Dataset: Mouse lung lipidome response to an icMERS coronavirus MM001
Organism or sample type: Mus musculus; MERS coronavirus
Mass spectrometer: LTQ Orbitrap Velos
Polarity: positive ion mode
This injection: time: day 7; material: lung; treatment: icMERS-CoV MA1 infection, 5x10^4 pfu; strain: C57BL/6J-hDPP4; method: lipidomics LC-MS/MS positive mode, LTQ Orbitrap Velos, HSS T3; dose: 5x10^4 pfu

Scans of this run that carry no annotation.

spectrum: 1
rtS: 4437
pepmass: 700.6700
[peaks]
683.787   999, 682.832   491, 681.867   235, 664.888   55, 537.722   104, 427.435   45

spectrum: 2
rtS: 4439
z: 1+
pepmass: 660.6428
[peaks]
661.076   5, 661.025   6, 660.974   6, 660.923   7, 660.872   8, 660.818   6, 660.643   999, 660.408   7, 660.358   6, 660.307   6,
659.632   389, 659.490   6

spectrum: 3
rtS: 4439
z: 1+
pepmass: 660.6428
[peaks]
643.821   999, 642.995   623, 642.023   197

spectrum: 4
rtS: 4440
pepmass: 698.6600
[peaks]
698.940   5, 698.899   6, 698.660   999, 698.417   7, 698.377   5, 698.309   7, 698.256   5, 697.651   420, 697.501   6, 697.444   6,
697.391   6, 697.335   6, 697.278   5

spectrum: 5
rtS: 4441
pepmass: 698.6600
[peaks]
681.780   999, 680.856   482, 679.877   215

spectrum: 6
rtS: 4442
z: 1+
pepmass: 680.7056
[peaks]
681.170   7, 681.125   5, 681.064   7, 681.012   7, 680.959   8, 680.907   8, 680.703   999, 680.420   6, 679.693   645, 679.459   6,
679.403   7, 679.353   6, 679.296   6, 679.245   5

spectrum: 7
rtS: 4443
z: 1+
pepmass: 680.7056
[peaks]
663.755   972, 662.838   999, 662.002   223

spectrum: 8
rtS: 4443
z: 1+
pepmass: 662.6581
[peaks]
662.944   5, 662.886   6, 662.658   999, 662.372   5, 661.646   433, 661.522   8

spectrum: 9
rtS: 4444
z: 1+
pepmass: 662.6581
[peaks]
645.735   999, 644.664   352

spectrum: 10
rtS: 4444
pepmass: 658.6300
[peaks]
658.942   5, 658.897   6, 658.843   6, 658.627   999, 658.501   13, 658.436   5, 658.386   6, 658.339   6, 657.616   353

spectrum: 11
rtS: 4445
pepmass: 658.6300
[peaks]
641.829   999, 640.968   579, 639.949   140

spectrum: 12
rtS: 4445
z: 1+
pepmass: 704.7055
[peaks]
705.193   5, 705.134   6, 705.081   6, 705.021   8, 704.965   8, 704.909   8, 704.705   999, 704.455   7, 704.402   6, 704.343   6,
703.693   483, 703.440   5, 703.385   5, 703.328   5
